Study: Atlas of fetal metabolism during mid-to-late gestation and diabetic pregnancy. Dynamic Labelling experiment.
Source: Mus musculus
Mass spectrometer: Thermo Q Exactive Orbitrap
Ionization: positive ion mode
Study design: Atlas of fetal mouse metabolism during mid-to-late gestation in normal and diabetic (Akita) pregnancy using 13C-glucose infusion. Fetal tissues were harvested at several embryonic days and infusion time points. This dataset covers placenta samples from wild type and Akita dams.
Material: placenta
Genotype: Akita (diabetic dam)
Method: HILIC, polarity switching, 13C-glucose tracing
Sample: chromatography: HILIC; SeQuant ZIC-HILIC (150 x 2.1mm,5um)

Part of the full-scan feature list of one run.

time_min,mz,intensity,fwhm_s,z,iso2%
19.54,334.9093,1.0e4,369,-,-
19.54,280.9824,9.0e3,385,-,-
19.54,658.7869,3.2e3,26,-,-
19.54,367.9099,2.9e3,30,-,-
19.54,162.0700,2.8e3,79,-,-
19.54,144.0362,2.7e3,13,-,-
19.59,171.1008,3.3e3,82,-,-
19.59,354.2087,3.2e3,43,-,-
19.59,97.0762,2.8e3,66,-,-
19.59,216.0944,2.8e3,26,-,-
19.59,151.0861,2.5e3,33,-,-
19.65,394.8752,4.2e3,442,-,-
19.65,100.9791,2.9e3,102,-,-
19.65,191.1634,2.7e3,92,-,-
19.65,138.9630,2.7e3,33,-,-
19.65,140.1066,2.6e3,26,-,-
19.76,572.8244,7.0e3,313,-,-
19.76,206.0663,3.3e3,99,-,-
19.76,353.9327,2.8e3,79,-,-
19.81,102.0131,7.9e4,13,-,-
19.81,212.0806,1.5e4,241,-,-
19.81,156.9739,7.3e3,312,-,-
19.81,185.1168,4.1e3,538,-,-
19.81,414.8757,2.8e3,43,-,-
19.81,172.1689,2.8e3,33,-,-
19.81,213.1107,2.7e3,52,-,-
19.81,111.0917,2.5e3,29,-,-
19.87,213.0939,2.5e4,42,-,-
19.87,251.9772,1.1e4,329,-,-
19.87,212.0774,7.4e3,208,-,-
19.87,360.9010,4.9e3,286,-,-
19.87,262.1233,4.6e3,336,-,-
19.87,275.9223,4.5e3,111,-,-
19.87,112.1161,3.5e3,23,-,-
19.87,198.0157,3.4e3,52,-,-
19.87,280.0952,3.0e3,46,-,-
19.87,105.0699,2.6e3,39,-,-
19.87,131.0812,2.4e3,62,-,-
19.92,251.0535,1.0e4,475,-,-
19.92,335.9433,6.4e3,293,-,-
19.92,213.1476,3.2e3,23,-,-
19.92,774.7736,3.1e3,29,-,-
19.92,187.0961,3.0e3,82,-,-
19.92,101.0792,2.8e3,29,-,-
19.92,151.0749,2.8e3,89,-,-
19.92,160.9665,2.8e3,26,-,-
19.92,316.1870,2.7e3,39,-,-
19.92,332.1839,2.7e3,26,-,-
19.92,299.2570,2.6e3,62,-,-
19.92,120.0555,2.6e3,33,-,-
19.97,454.8543,5.2e3,306,-,-
19.97,256.2623,3.2e3,56,-,-
19.97,152.0701,3.1e3,16,-,-
19.97,179.1060,2.5e3,23,-,-
19.97,145.0966,2.1e3,36,-,-
20.03,293.9331,1.6e4,345,-,-
20.03,315.0784,1.2e4,125,-,-
20.03,180.1013,4.2e3,197,-,-
20.03,290.9168,3.8e3,220,-,-
20.08,453.8696,1.0e4,249,-,-
20.08,390.8756,9.5e3,395,-,-
20.08,393.9043,3.5e3,115,-,-
20.08,98.0714,3.1e3,95,-,-
20.08,532.8311,2.9e3,72,-,-
20.14,378.8989,2.0e4,412,-,-
20.14,250.9932,1.1e4,309,-,-
20.14,213.1838,3.3e3,33,-,-
20.14,158.0960,2.5e3,33,-,-
20.19,311.9436,4.2e4,362,-,-
20.19,277.9564,9.2e3,309,-,-
20.19,124.0966,4.7e3,481,-,-
20.19,368.8936,3.8e3,151,-,-
20.19,175.9971,3.3e3,183,-,-
20.19,391.9589,2.7e3,42,-,-
20.25,198.0003,7.9e4,421,-,-
20.25,346.9804,6.2e3,269,-,-
20.25,235.9637,5.6e3,233,-,-
20.25,569.9536,4.2e3,319,-,-
20.25,354.9169,4.2e3,293,-,-
20.25,137.0245,4.1e3,451,-,-
20.25,215.0155,4.1e3,273,-,-
20.25,199.0957,3.4e3,26,-,-
20.25,468.8526,3.0e3,36,-,-
20.25,249.1843,2.8e3,29,-,-
20.30,212.0805,1.7e4,39,-,-
20.30,234.9507,8.3e3,342,-,-
20.30,312.9431,7.1e3,336,-,-
20.30,334.9594,5.0e3,342,-,-
20.30,313.9405,4.9e3,210,-,-
20.30,129.1271,4.3e3,26,-,-
20.30,162.0756,4.0e3,582,-,-
20.30,786.7796,3.2e3,221,-,-
20.30,209.1280,2.6e3,69,-,-
20.30,225.1838,2.5e3,26,-,-
20.36,233.9667,7.6e4,339,-,-
20.36,257.9666,2.8e4,405,-,-
20.36,338.9065,1.2e4,342,-,-
20.36,431.8890,5.6e3,240,-,-
20.36,200.1276,4.0e3,154,-,-
20.36,213.1097,3.5e3,36,-,-
